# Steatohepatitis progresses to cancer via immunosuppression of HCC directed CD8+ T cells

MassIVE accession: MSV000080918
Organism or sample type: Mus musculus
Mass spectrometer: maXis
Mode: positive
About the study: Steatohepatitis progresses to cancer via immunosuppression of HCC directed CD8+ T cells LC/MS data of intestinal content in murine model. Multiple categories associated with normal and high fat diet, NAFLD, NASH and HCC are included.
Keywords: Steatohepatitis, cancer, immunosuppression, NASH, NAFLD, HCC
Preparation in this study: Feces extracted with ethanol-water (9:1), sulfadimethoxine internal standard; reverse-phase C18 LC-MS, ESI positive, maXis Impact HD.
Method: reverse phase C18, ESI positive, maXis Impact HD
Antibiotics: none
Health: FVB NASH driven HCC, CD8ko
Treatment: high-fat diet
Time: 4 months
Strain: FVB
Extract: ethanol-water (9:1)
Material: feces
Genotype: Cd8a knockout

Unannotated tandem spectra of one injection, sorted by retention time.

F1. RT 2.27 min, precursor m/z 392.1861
279.1340/100; 86.0955/65; 300.1058/61; 245.1152/60; 216.0884/56; 120.0787/51; 201.1249/35; 116.0695/32; 374.6765/32; 252.1103/27; 129.1005/25; 181.0950/24; 240.0882/24; 385.2198/24

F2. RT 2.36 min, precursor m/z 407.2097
407.2128/100; 398.2006/74; 294.1813/55; 136.0744/50; 398.7074/44; 116.0725/41; 215.1024/38; 84.0802/34; 129.1005/30; 120.0799/27; 300.1806/26; 147.1118/21; 405.1851/21; 247.1047/19

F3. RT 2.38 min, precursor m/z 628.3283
628.3347/100; 415.2176/87; 155.0824/36; 284.1230/33; 243.1365/28; 416.2235/21; 214.1205/17; 186.1245/17; 256.1266/14; 285.1256/11; 384.1757/10; 397.2092/10; 625.3349/9; 328.2288/8

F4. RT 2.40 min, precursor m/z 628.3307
415.2188/100; 628.3365/62; 284.1226/28; 155.0792/20; 243.1358/16; 256.1268/14; 186.1250/13; 329.1625/13; 416.2235/11; 197.0890/11; 318.1674/10; 443.2184/10; 369.2152/9; 132.1036/9

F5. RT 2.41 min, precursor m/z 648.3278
231.1338/100; 648.3262/23; 299.1252/20; 281.1151/15; 213.1236/14; 232.1404/14; 156.0628/10; 239.1022/7; 215.1399/7; 645.3279/7; 645.3001/6; 639.8173/5; 343.1705/5; 302.1801/5

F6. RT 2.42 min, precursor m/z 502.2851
502.2872/100; 371.1940/41; 483.1934/26; 500.2727/25; 157.1348/24; 300.1587/23; 86.0972/22; 132.0999/22; 116.0680/19; 215.1402/16; 499.2888/16; 500.2356/15; 368.1269/14; 203.1386/13

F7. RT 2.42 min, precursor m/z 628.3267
415.2146/100; 628.3332/98; 284.1241/37; 416.2197/25; 187.0689/18; 243.1387/18; 197.1307/17; 229.1562/15; 339.1731/15; 318.1654/14; 213.1209/14; 466.2585/13; 626.2623/13; 186.1242/12

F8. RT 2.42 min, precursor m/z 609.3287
609.3250/100; 600.8221/15; 214.1545/15; 350.1652/12; 607.3297/11; 606.3277/11; 86.0971/10; 136.0762/10; 606.2830/10; 197.1340/9; 196.1475/9; 360.1967/9; 600.3239/8; 538.2617/8

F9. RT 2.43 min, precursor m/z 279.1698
86.0956/100; 279.1725/65; 120.0787/19; 249.0360/10; 166.0451/9; 129.1013/8; 244.1609/7; 116.0700/6; 110.0724/6; 166.0903/6; 211.7690/6; 245.1201/6; 265.0088/6; 201.1149/5

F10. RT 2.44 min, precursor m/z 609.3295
609.3275/100; 214.1579/46; 600.3221/32; 242.1452/21; 600.8133/21; 196.1412/17; 606.2907/16; 224.1383/15; 606.3305/15; 175.1211/14; 376.1819/14; 141.0635/13; 439.2448/13; 399.1819/12

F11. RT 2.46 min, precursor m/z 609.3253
609.3257/100; 607.2687/17; 86.0947/15; 401.1889/15; 84.0797/10; 136.0753/10; 607.3472/10; 175.1214/10; 600.3301/10; 129.0647/10; 242.1524/10; 270.1105/9; 196.1419/9; 216.2511/8

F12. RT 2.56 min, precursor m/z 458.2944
458.2995/100; 228.1343/97; 229.1534/67; 86.0956/56; 327.2006/39; 200.1388/32; 456.2868/27; 215.1405/26; 231.1728/26; 87.0571/19; 136.0777/19; 329.1852/19; 440.2805/19; 456.2373/18

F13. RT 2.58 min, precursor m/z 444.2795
214.1200/100; 444.2780/86; 231.1718/72; 313.1820/61; 442.2724/57; 245.1901/34; 314.1724/33; 206.1135/29; 442.2176/28; 201.1142/27; 327.2020/27; 167.0792/25; 215.1228/25; 425.2234/24

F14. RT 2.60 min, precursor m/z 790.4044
231.1347/100; 790.3936/34; 213.1254/19; 299.1225/18; 156.0655/16; 232.1424/11; 362.2062/8; 317.1364/7; 415.2445/7; 513.9118/7; 638.5936/7; 201.1227/7; 138.0573/6; 717.7765/6

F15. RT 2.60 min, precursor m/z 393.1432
393.1406/100; 86.0942/61; 120.0798/40; 209.0975/38; 391.2031/37; 259.0822/33; 231.1682/30; 249.1680/29; 116.0730/28; 136.0779/25; 187.1114/24; 244.1110/24; 374.1747/22; 376.1690/22

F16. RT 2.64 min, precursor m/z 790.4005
231.1367/100; 790.4012/35; 156.0683/22; 177.1022/22; 787.4401/20; 299.1197/20; 361.1893/16; 84.0416/16; 201.1232/16; 213.1249/16; 126.0532/15; 318.1425/15; 199.0708/15; 403.2780/15

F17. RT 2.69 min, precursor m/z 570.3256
570.3237/100; 424.2669/37; 215.1413/22; 568.3066/19; 75.0421/15; 446.2115/14; 328.2314/13; 187.1053/12; 465.1515/12; 181.0475/11; 181.0919/10; 226.1568/10; 485.2378/10; 418.1766/9

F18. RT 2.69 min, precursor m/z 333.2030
331.1872/100; 86.0942/46; 173.1292/38; 137.0968/31; 239.1796/24; 291.1774/24; 110.0688/23; 267.1765/23; 253.1616/22; 268.1721/22; 145.1014/21; 132.0991/20; 221.0976/20; 186.1277/20

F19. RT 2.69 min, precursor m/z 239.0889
239.0887/100; 130.0655/10; 221.1526/10; 211.1084/9; 208.0976/9; 117.0768/8; 215.0593/7; 162.1106/7; 129.1130/7; 182.1273/6; 187.0509/6; 203.1099/6; 203.1333/6; 227.0859/5

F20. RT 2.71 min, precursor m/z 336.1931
120.0790/100; 86.0976/51; 201.1262/43; 319.1606/40; 136.0753/36; 130.0554/32; 334.2011/26; 177.1033/25; 317.1932/25; 272.1677/24; 255.1503/23; 284.0775/23; 258.0909/23; 319.1902/21

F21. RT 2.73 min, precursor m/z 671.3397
671.3358/100; 136.0738/31; 166.0867/28; 405.2097/27; 395.1921/26; 277.1569/23; 376.1777/20; 181.0943/17; 249.1660/17; 311.1777/16; 377.1847/14; 203.1006/12; 221.0807/12; 213.0842/11

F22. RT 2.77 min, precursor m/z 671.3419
671.3396/100; 140.0709/26; 292.1319/25; 473.2582/24; 101.0702/23; 181.0965/23; 136.0748/21; 344.1325/21; 653.3333/20; 444.2085/20; 249.1620/19; 388.6712/19; 95.0897/18; 317.1585/18

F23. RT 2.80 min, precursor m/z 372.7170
86.0964/100; 371.1709/51; 337.1637/33; 120.0834/29; 167.0694/24; 175.0862/22; 370.2238/21; 227.1725/20; 260.1981/19; 279.1306/19; 312.1628/19; 169.0875/19; 227.1443/19; 355.1751/18

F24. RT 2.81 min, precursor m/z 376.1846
376.1833/100; 86.0954/20; 116.0682/14; 279.1318/14; 120.0816/12; 132.0997/9; 263.1339/8; 229.1543/7; 359.1915/7; 233.1264/7; 234.1173/6; 374.2373/6; 166.0518/6; 325.1787/5

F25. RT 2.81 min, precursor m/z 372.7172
86.0944/100; 132.1010/81; 371.1877/49; 229.1536/31; 241.1379/26; 279.1363/25; 317.2098/25; 131.0853/24; 239.1361/24; 293.1045/24; 87.0995/23; 177.1003/23; 353.0994/23; 110.0570/22

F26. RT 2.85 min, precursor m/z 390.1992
120.0796/100; 86.0955/93; 293.1447/64; 162.1137/61; 388.1700/61; 228.1324/58; 291.0738/58; 138.0522/57; 116.0699/54; 180.0594/53; 372.1935/53; 130.0657/52; 147.1190/52; 319.7725/51

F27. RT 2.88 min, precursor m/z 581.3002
120.0806/100; 357.2110/81; 265.1566/53; 581.2963/53; 578.3228/53; 522.7608/49; 385.2146/41; 215.1365/40; 226.1170/36; 579.3234/33; 276.1385/31; 523.2540/28; 572.3061/27; 155.0768/26

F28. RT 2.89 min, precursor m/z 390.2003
390.1975/100; 293.1469/26; 200.1341/21; 120.0798/19; 227.1383/19; 309.2192/17; 265.0829/15; 388.1504/15; 180.0659/14; 388.2090/14; 110.0700/13; 162.1105/12; 388.1788/12; 170.0604/10

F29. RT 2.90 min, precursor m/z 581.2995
265.1546/100; 120.0797/82; 522.7525/69; 581.3040/48; 357.2132/40; 385.2190/38; 449.2240/31; 523.2628/30; 449.7243/22; 579.2911/22; 578.3138/18; 213.1629/17; 84.0421/16; 572.2860/16

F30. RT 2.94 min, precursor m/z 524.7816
524.7818/100; 136.0760/55; 171.1513/50; 523.2097/39; 215.1395/37; 523.2626/33; 425.7162/32; 169.1324/31; 201.1252/29; 522.2762/28; 200.1468/28; 522.3307/28; 197.1123/27; 199.1494/24

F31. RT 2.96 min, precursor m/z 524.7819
524.7861/100; 136.0740/65; 425.7177/53; 229.1552/43; 215.1409/41; 523.2709/33; 362.2041/28; 197.1283/24; 284.1270/23; 425.6809/23; 200.1427/22; 171.1507/20; 231.1009/20; 317.1887/20

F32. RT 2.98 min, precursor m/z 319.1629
319.1650/100; 222.1156/22; 120.0801/20; 301.1120/13; 111.0866/12; 303.1714/12; 299.2077/11; 317.1775/11; 116.0758/11; 317.2083/10; 121.1103/10; 180.1023/9; 273.1801/9; 211.0852/9

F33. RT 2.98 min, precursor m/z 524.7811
524.7830/100; 199.1432/68; 522.2539/61; 136.0762/55; 425.7197/51; 86.0950/34; 426.2106/33; 201.1196/32; 223.1035/30; 523.2336/28; 120.0799/26; 159.0904/25; 505.2098/25; 515.2406/25

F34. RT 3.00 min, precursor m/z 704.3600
704.3687/100; 231.1306/58; 229.1591/47; 276.1355/30; 166.0869/30; 201.1238/26; 476.2009/25; 213.1245/24; 231.1045/24; 348.1580/24; 702.3788/22; 136.0749/20; 259.1084/20; 570.3024/20

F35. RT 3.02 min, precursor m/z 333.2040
333.2063/100; 315.1950/54; 269.1835/52; 287.1981/46; 252.1826/42; 331.1895/41; 285.1880/40; 316.1859/39; 209.1207/32; 223.1572/31; 84.0804/30; 196.1116/30; 201.1330/30; 298.1841/29

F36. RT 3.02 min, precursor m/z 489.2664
489.2668/100; 162.0238/75; 472.1827/52; 237.1232/48; 486.7929/41; 159.0958/38; 136.0767/37; 164.0357/35; 263.1390/35; 86.0957/32; 155.0911/30; 478.2879/29; 386.2091/27; 487.2892/27

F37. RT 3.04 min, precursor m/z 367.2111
367.2084/100; 148.0746/41; 143.0834/40; 365.1996/37; 347.1913/34; 331.1917/32; 86.0977/31; 116.0719/31; 171.1180/27; 291.1808/26; 133.1018/22; 329.1703/21; 365.2354/21; 349.2094/21

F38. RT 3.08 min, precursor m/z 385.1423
303.1698/100; 180.1022/77; 304.1726/21; 124.0764/9; 116.0710/6; 120.0796/6; 181.1055/5; 383.2039/4; 245.1300/3; 365.1989/3; 86.0960/3; 138.0892/3; 129.1034/2; 385.1454/2

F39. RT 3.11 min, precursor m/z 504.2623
438.7164/100; 357.2106/94; 86.0952/82; 132.1006/58; 502.3268/43; 167.0937/40; 195.0904/39; 178.0607/38; 116.0692/31; 363.1646/31; 229.1550/29; 501.2878/28; 439.2135/27; 449.1419/26

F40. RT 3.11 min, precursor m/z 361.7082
173.1295/100; 86.0954/69; 360.1969/50; 361.7080/49; 120.0797/45; 170.0672/38; 110.0720/38; 359.2077/32; 338.1852/31; 240.1379/30; 181.1047/28; 359.1764/28; 186.1406/27; 229.1040/27

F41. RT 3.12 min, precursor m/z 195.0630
195.0616/100; 186.1482/4; 174.1274/3; 109.0279/2; 179.0846/2; 151.1119/2; 92.9006/2; 151.0762/2; 130.0895/2; 166.0786/2; 98.0331/2; 135.0450/1

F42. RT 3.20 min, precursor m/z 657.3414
654.3271/100; 86.0947/100; 657.3470/95; 654.8345/70; 180.1054/57; 267.1735/57; 229.1545/54; 655.3465/54; 357.2125/50; 155.0801/41; 305.1364/35; 230.1571/32; 306.1371/31; 509.2057/31

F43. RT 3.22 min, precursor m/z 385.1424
180.1007/100; 303.1691/39; 116.0709/11; 304.1703/10; 305.1855/10; 181.1057/10; 124.0751/6; 383.1960/5; 349.1960/4; 138.0924/4; 159.0825/4; 347.1837/4; 121.0912/4; 383.2484/4

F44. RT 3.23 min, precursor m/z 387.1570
180.1017/100; 303.1689/27; 305.1866/23; 306.1905/6; 181.1058/5; 385.1677/4; 304.1707/4; 385.2173/4; 116.0699/3; 126.0909/3; 273.1179/3; 313.1833/3; 120.0805/3; 124.0768/3

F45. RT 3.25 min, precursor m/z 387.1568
180.1027/100; 305.1833/16; 181.1079/14; 303.1672/14; 304.1742/7; 385.1808/6; 306.1937/5; 120.0806/5; 126.0911/4; 225.1272/4; 227.1222/4; 385.2183/4; 273.1158/4; 378.1921/3

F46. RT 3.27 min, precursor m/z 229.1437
229.1415/100; 147.1174/14; 167.1184/12; 175.1082/11; 204.9606/11; 162.0562/10; 176.1094/10; 149.0945/9; 191.0294/9; 194.1103/9; 145.1054/9; 165.1259/8; 158.1107/8; 126.0955/8

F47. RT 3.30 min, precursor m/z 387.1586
180.1026/100; 120.0796/48; 305.1881/48; 385.2147/23; 181.1055/21; 124.0815/20; 129.0773/19; 220.1267/19; 121.0827/18; 304.1776/13; 365.6984/13; 385.1720/12; 147.0852/12; 205.1261/11

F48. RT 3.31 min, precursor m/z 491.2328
491.2284/100; 229.1005/65; 376.1685/63; 120.0796/50; 145.0609/33; 217.1352/31; 104.0525/30; 360.1877/16; 229.1421/14; 246.1376/14; 489.2548/14; 229.1657/13; 215.1409/13; 488.6590/13

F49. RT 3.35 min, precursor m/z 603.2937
603.2938/100; 217.1393/33; 86.0952/32; 243.1315/24; 601.3464/23; 600.3367/22; 229.1509/22; 486.1942/21; 341.2144/19; 255.1469/17; 423.2078/17; 206.1007/16; 245.1316/16; 426.7146/16

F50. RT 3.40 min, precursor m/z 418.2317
418.2303/100; 86.0953/31; 416.1709/22; 159.0891/16; 256.1328/13; 205.0966/12; 255.1376/12; 215.0732/11; 416.2365/11; 363.1678/11; 285.0673/11; 321.1770/10; 323.1889/10; 275.1672/10

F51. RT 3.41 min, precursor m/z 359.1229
160.0451/100; 324.1459/60; 161.0419/53; 357.1483/50; 201.0689/35; 357.1975/35; 159.0938/34; 121.0952/31; 87.0281/30; 287.1836/28; 86.0956/27; 130.0646/26; 307.1168/24; 123.0254/23

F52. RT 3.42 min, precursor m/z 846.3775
215.1392/100; 846.3870/79; 187.1430/52; 219.1466/37; 808.0040/36; 120.0817/30; 247.1463/26; 361.1872/25; 262.1160/22; 303.1801/18; 244.0912/17; 346.1646/17; 229.0801/16; 461.2092/16

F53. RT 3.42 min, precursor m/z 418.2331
418.2289/100; 136.0764/31; 239.1724/21; 287.1640/19; 398.1878/18; 175.1159/17; 365.1849/16; 367.2299/16; 416.2176/16; 392.2277/16; 209.0920/15; 229.1560/15; 122.0284/15; 227.0931/14

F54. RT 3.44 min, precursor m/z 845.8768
845.8790/100; 187.1440/55; 120.0785/39; 167.0840/22; 808.0021/19; 501.1994/19; 843.4208/19; 302.1638/16; 317.9436/15; 675.9718/15; 215.1397/14; 843.3282/14; 533.2945/13; 440.2121/13

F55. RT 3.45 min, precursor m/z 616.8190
616.8221/100; 227.1770/42; 86.0963/34; 199.1762/19; 244.1277/17; 614.6889/16; 615.2677/14; 120.0797/13; 503.7359/13; 284.1771/12; 199.1078/11; 229.1534/11; 136.0749/11; 241.1304/11

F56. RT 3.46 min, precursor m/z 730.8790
730.8786/100; 385.2161/56; 721.8798/46; 120.0803/45; 698.3394/32; 665.3297/28; 187.1080/27; 364.1848/24; 318.1669/22; 393.7230/21; 183.0754/21; 363.1753/21; 229.1565/20; 387.1953/18

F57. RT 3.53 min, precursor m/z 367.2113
367.2103/100; 348.2153/50; 349.2076/36; 331.1846/29; 231.1220/21; 365.1982/21; 137.0613/20; 149.0624/19; 120.0802/18; 86.0979/18; 162.0938/18; 165.0886/18; 347.2250/15; 136.0815/14

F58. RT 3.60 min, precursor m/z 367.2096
367.2090/100; 285.1823/35; 349.2010/35; 365.1973/34; 365.1613/30; 249.1686/26; 337.1964/25; 283.1690/24; 347.1882/24; 301.1770/23; 303.1990/23; 225.1266/21; 254.1949/21; 186.1235/21

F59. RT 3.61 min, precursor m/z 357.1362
275.1640/100; 229.1588/38; 276.1679/17; 357.1317/14; 230.1629/7; 171.1148/7; 173.0972/7; 211.1464/6; 277.1733/5; 187.1134/4; 151.0778/3; 265.2549/3; 215.1418/3; 159.1120/3

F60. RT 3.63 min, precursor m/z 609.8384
609.8364/100; 86.0957/93; 607.1176/58; 213.1660/56; 185.1679/43; 327.1956/43; 608.2791/37; 173.1350/35; 214.1261/33; 607.3582/32; 147.0756/31; 607.2170/31; 607.3179/29; 246.1150/26
